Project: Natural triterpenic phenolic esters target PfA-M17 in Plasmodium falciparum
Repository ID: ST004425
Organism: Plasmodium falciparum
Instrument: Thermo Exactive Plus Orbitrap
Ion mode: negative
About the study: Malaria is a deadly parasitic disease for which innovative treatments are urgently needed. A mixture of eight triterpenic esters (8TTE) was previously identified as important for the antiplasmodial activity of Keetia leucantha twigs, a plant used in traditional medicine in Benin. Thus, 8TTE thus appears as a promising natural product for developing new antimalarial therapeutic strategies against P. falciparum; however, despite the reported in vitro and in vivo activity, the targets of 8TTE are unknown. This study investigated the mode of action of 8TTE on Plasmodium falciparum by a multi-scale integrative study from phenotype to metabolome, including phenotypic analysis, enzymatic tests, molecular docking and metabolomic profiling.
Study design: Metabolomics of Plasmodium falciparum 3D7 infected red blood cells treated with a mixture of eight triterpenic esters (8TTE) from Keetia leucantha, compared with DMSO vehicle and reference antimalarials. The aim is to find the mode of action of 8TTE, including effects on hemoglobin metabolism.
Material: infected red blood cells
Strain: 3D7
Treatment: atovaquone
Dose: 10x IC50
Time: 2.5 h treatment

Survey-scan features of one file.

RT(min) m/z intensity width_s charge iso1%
13.60 144.102 4.0e5 29 - -
13.60 317.195 3.8e5 24 - -
13.61 175.060 4.6e5 9 - -
13.63 606.072 3.4e6 6 1 19
13.63 145.050 2.3e6 6 1 7
13.63 245.077 6.8e5 6 1 12
13.63 199.006 6.1e5 6 - -
13.63 177.039 3.7e5 6 - -
13.66 528.265 2.6e6 6 1 26
13.67 142.087 1.2e6 22 1 9
13.67 288.180 1.1e6 35 - -
13.67 155.071 9.5e5 14 1 9
13.67 314.232 6.4e5 18 - -
13.68 218.139 3.7e6 9 - -
13.68 274.165 3.4e6 9 - -
13.68 260.149 1.5e6 29 1 16
13.68 172.134 1.1e6 13 1 10
13.68 212.128 1.0e6 13 1 12
13.68 174.113 7.7e5 31 - -
13.68 182.118 6.8e5 15 1 13
13.68 127.076 5.7e5 32 - -
13.68 402.009 5.0e5 3 - -
13.68 341.243 4.9e5 16 - -
13.68 272.149 4.6e5 13 1 15
13.69 275.016 3.8e6 3 1 7
13.69 196.938 1.4e6 6 - -
13.69 136.076 1.0e6 6 1 8
13.69 282.206 5.5e5 46 1 18
13.69 275.149 5.1e5 45 - -
13.69 186.113 4.9e5 33 - -
13.69 171.065 3.9e5 33 - -
13.70 149.008 1.8e6 5 - -
13.70 163.024 1.4e6 5 1 8
13.70 316.211 4.4e5 9 1 16
13.70 256.959 4.0e5 6 - -
13.71 268.131 7.0e5 29 1 14
13.71 176.960 4.2e6 2 - -
13.71 450.979 5.7e5 5 - -
13.71 275.087 4.8e5 4 - -
13.72 127.585 1.6e6 2 - -
13.72 200.952 1.4e6 3 - -
13.73 350.932 1.3e6 6 - -
13.73 174.891 7.2e5 5 - -
13.73 350.903 6.3e5 10 - -
13.73 193.034 4.0e5 6 - -
13.74 159.065 1.4e6 5 - -
13.76 184.985 4.3e6 2 - -
13.76 966.789 1.1e6 5 1 20
13.76 943.384 6.6e5 6 - -
13.77 127.585 2.3e6 8 - -
13.77 358.905 1.9e6 9 - -
13.77 739.390 1.1e6 7 1 18
13.77 915.353 8.6e5 8 1 14
13.77 174.627 8.2e5 6 - -
13.77 147.029 5.5e5 4 - -
13.77 879.309 3.9e5 6 2 149
13.77 214.968 3.7e5 17 - -
13.78 614.864 3.3e6 7 1 13
13.78 703.347 9.3e5 5 - -
13.78 651.408 6.4e5 7 - -
13.78 855.402 6.2e5 5 1 32
13.78 175.208 5.1e5 5 - -
13.78 199.956 3.9e5 19 - -
13.79 827.372 9.9e5 8 - -
13.79 174.963 8.3e5 11 - -
13.79 189.076 7.7e5 8 - -
13.79 791.328 7.1e5 6 2 114
13.79 350.936 5.3e5 9 - -
13.79 175.284 3.9e5 6 - -
13.80 143.071 1.9e6 8 - -
13.80 534.868 8.1e5 8 - -
13.80 526.865 7.1e5 6 - -
13.80 357.908 5.6e5 8 - -
13.80 351.099 4.6e5 6 - -
13.80 350.740 4.5e5 6 - -
13.81 536.911 1.8e6 5 1 11
13.81 138.970 6.6e5 6 - -
13.81 129.055 4.9e5 3 - -
13.82 200.952 1.4e6 13 - -
13.83 370.977 1.1e6 4 1 9
13.84 526.907 4.0e5 8 - -
13.85 174.933 4.5e5 3 - -
13.86 338.987 2.0e6 6 1 9
13.86 514.950 1.2e6 6 1 10
13.86 136.076 9.1e5 5 - -
13.86 129.055 6.7e5 3 - -
13.87 173.081 2.2e6 3 - -
13.87 274.980 5.3e5 4 - -
13.87 174.980 4.6e5 11 - -
13.88 191.019 2.0e6 6 - -
13.88 174.941 1.1e6 11 - -
13.88 186.935 7.0e5 7 - -
13.88 538.861 4.0e5 6 - -
13.89 550.840 8.9e5 7 - -
13.90 374.877 3.0e6 7 1 3
13.90 401.337 4.3e5 12 - -
13.90 726.803 4.0e5 7 - -
13.90 218.139 3.2e6 9 - -
13.90 158.118 2.6e6 3 - -
13.90 136.076 1.1e6 9 - -
